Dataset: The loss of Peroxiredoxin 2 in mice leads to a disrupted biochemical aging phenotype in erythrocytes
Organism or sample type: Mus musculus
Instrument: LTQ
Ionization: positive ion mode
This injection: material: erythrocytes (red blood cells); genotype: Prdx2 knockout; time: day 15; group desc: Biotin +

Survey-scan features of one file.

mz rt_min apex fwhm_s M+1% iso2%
150.9 0.55 9.9e4 4 - -
147.1 0.57 1.6e5 3 13 -
378.8 0.61 8.9e4 4 - -
446.7 0.61 8.3e4 4 12 12
417.3 0.61 8.0e4 5 - -
630.5 0.63 1.3e5 3 23 -
614.6 0.63 1.3e5 3 17 -
698.5 0.63 1.2e5 3 24 -
530.6 0.63 1.1e5 4 12 24
682.5 0.63 8.5e4 4 31 29
766.5 0.63 8.3e4 3 18 -
412.7 0.63 7.0e4 2 - -
510.6 0.63 6.9e4 3 - -
850.4 0.63 6.6e4 3 34 -
107.0 0.64 8.8e5 4 2 9
190.8 0.64 7.2e5 3 3 13
123.0 0.64 4.8e5 3 - -
258.9 0.64 3.9e5 3 4 14
168.8 0.64 3.3e5 3 - -
326.7 0.64 3.3e5 4 - -
242.9 0.64 3.0e5 4 5 -
342.7 0.64 2.8e5 3 6 23
274.9 0.64 2.5e5 3 7 24
478.6 0.64 2.3e5 3 10 24
227.0 0.64 2.2e5 4 - -
152.9 0.64 2.1e5 2 - -
310.8 0.64 2.1e5 5 8 12
410.6 0.64 2.0e5 3 9 -
207.0 0.64 1.9e5 3 16 24
546.6 0.64 1.8e5 4 - -
494.6 0.64 1.8e5 3 8 -
159.0 0.64 1.8e5 5 4 16
562.6 0.64 1.6e5 3 18 26
462.7 0.64 1.5e5 4 - -
358.7 0.64 1.2e5 3 7 24
426.7 0.64 1.1e5 3 12 -
646.5 0.64 1.0e5 3 17 -
578.5 0.64 9.8e4 4 11 -
714.4 0.64 9.2e4 3 25 -
125.0 0.64 8.3e4 3 - -
290.8 0.64 8.3e4 3 - -
782.4 0.64 7.9e4 3 30 -
598.6 0.64 7.7e4 5 22 22
328.8 0.64 7.2e4 3 - -
750.5 0.64 6.3e4 3 19 -
189.2 0.65 1.7e6 2 11 -
175.0 0.65 5.1e5 4 6 9
294.9 0.65 8.5e4 5 8 17
211.2 0.65 7.2e4 1 - -
104.1 0.65 5.0e5 1 8 -
246.2 0.65 8.5e4 2 22 -
106.1 0.66 2.0e5 1 - -
185.1 0.66 8.6e4 1 - -
121.1 0.66 8.1e4 1 - -
134.1 0.66 6.8e4 2 - -
147.1 0.66 1.1e6 2 11 -
210.1 0.67 3.0e5 3 - -
226.1 0.67 2.4e5 2 - -
99.2 0.67 9.0e4 3 - -
117.0 0.67 8.4e4 3 - -
383.7 0.67 7.5e4 1 - -
258.1 0.68 5.9e5 2 - -
397.0 0.68 9.0e4 4 17 -
268.1 0.68 7.1e4 2 20 -
285.9 0.68 1.2e6 3 8 3
357.0 0.68 3.0e5 2 17 6
339.1 0.68 1.4e5 2 20 7
356.0 0.68 8.2e4 3 - -
472.7 0.68 7.8e4 2 18 -
170.1 0.69 4.2e5 2 - -
285.0 0.69 2.0e5 3 - -
201.9 0.69 2.0e5 2 - -
152.1 0.69 1.5e5 3 - -
374.9 0.69 1.1e5 2 11 6
188.0 0.69 7.4e4 2 - -
131.0 0.69 6.3e4 4 - -
118.1 0.70 3.7e5 2 11 -
205.1 0.70 3.1e5 4 10 -
176.1 0.70 1.9e5 2 11 -
204.2 0.70 6.2e4 3 - -
132.1 0.73 4.2e5 2 - -
138.1 0.73 6.3e4 2 - -
116.1 0.76 1.5e5 3 - -
162.1 0.76 6.5e4 2 - -
457.1 0.80 1.3e5 3 25 19
230.1 0.80 1.0e5 3 17 8
335.0 0.83 8.0e4 3 - -
160.1 0.90 4.0e5 2 12 -
219.1 0.99 7.4e4 2 13 -
118.1 1.01 1.5e5 2 - -
204.1 1.05 8.8e5 2 13 1
338.8 1.09 2.6e5 2 14 4
170.0 1.09 8.2e6 2 8 1
348.1 1.09 8.7e5 2 13 3
153.1 1.13 2.7e7 2 6 5
304.7 1.13 6.1e5 2 12 12
338.1 1.13 1.9e5 2 - -
304.0 1.13 8.4e4 2 - -
150.1 1.14 3.9e5 2 - -
308.1 1.16 8.8e6 2 11 6
614.7 1.16 5.8e5 2 23 14
921.7 1.16 1.1e5 1 39 17
123.1 1.16 2.2e5 2 - -
137.1 1.17 1.9e5 4 - -
664.0 1.23 1.7e6 2 26 5
332.7 1.23 7.4e4 2 7 -
262.2 1.25 1.5e5 2 13 4
202.1 1.26 9.8e4 2 22 -
124.1 1.30 1.6e6 2 5 2
107.1 1.30 1.3e6 2 5 1
138.9 1.30 6.5e5 2 7 2
290.1 1.30 5.8e5 2 13 -
360.1 1.30 1.3e5 3 18 -
129.1 1.30 9.7e4 3 - -
130.1 1.31 7.3e4 2 - -
371.0 1.34 1.1e5 2 10 -
307.2 1.34 1.5e7 2 12 1
186.1 1.34 8.7e6 2 10 1
613.2 1.34 5.5e6 2 26 13
185.2 1.34 5.1e5 2 - -
919.6 1.34 2.2e5 1 - -
132.2 1.46 8.4e4 2 - -
138.2 1.50 9.3e4 2 - -
135.1 1.51 3.3e7 2 8 1
268.9 1.51 8.4e5 2 16 3
268.2 1.51 1.9e5 2 - -
528.9 1.51 8.3e4 2 31 -
132.2 1.51 2.7e5 2 - -
126.1 1.54 1.8e5 2 14 -
169.1 1.61 9.7e4 3 - -
152.1 1.63 9.3e4 10 - -
182.1 1.64 7.6e4 2 - -
168.1 1.67 8.2e4 11 - -
100.1 1.67 7.2e4 2 - -
174.1 1.85 2.3e7 2 8 1
347.0 1.85 7.5e5 2 18 1
346.2 1.85 1.6e5 2 - -
567.9 1.85 8.7e4 2 28 3
172.2 1.86 9.0e4 2 - -
247.1 1.86 1.4e5 2 12 -
166.1 1.88 1.2e5 2 - -
212.0 1.97 1.1e5 9 - -
226.0 1.98 1.1e5 2 15 -
195.2 1.98 7.8e4 27 - -
195.9 2.01 1.1e5 66 - -
220.1 2.04 1.2e5 2 11 -
124.1 2.12 6.5e4 66 - -
210.1 2.21 1.5e7 2 12 2
419.0 2.21 9.9e5 2 31 7
418.2 2.21 2.2e5 2 - -
209.2 2.22 1.4e6 1 - -
256.1 2.26 6.5e4 4 18 -
270.0 2.27 1.3e5 2 17 -
130.2 2.29 9.4e5 8 10 -
394.4 2.46 6.6e4 8 - -
114.1 2.49 2.0e5 3 10 -
314.1 2.50 1.3e5 2 18 -
197.0 2.58 2.1e5 2 - -
198.1 2.58 7.5e4 3 - -
169.1 2.60 1.2e6 2 - -
170.1 2.60 3.1e5 2 18 -
191.1 2.60 2.2e5 2 - -
187.0 2.60 1.7e5 3 20 -
359.0 2.60 7.6e4 2 - -
168.2 2.60 2.5e5 2 - -
385.8 2.62 1.6e5 2 17 -
185.1 2.62 9.9e6 2 10 -
368.8 2.62 1.8e6 2 18 4
201.9 2.62 1.4e6 2 12 -
207.1 2.62 5.6e5 2 9 -
390.9 2.62 4.6e5 2 21 5
201.3 2.62 4.0e5 2 - -
457.1 2.62 1.6e5 2 49 14
385.2 2.62 1.3e5 2 18 -
605.9 2.62 8.0e4 2 47 20
367.2 2.62 7.1e4 3 - -
368.0 2.63 3.5e5 3 - -
344.1 2.68 6.5e4 2 - -
358.1 2.69 1.2e5 2 20 5
594.0 2.73 1.8e5 3 52 -
593.2 2.73 9.5e4 2 - -
595.7 2.73 8.0e4 3 30 -
200.0 2.74 4.2e7 2 10 -
202.0 2.74 1.3e7 2 9 1
398.7 2.74 6.1e5 2 22 -
400.7 2.74 3.5e5 2 - -
402.7 2.74 8.5e4 3 - -
388.2 2.84 7.0e4 2 23 -
402.2 2.86 8.5e4 2 22 12
244.0 2.95 9.2e6 2 15 -
246.0 2.95 8.6e6 2 11 1
490.6 2.95 7.2e4 2 13 -
488.7 2.96 1.0e5 2 34 -
394.5 2.97 9.1e4 6 - -
197.1 2.99 1.5e5 2 - -
195.9 2.99 1.7e5 13 - -
432.2 2.99 6.5e4 2 22 -
446.1 3.00 6.8e4 2 16 8
299.1 3.10 7.2e5 2 17 12
234.0 3.17 6.6e6 2 11 2
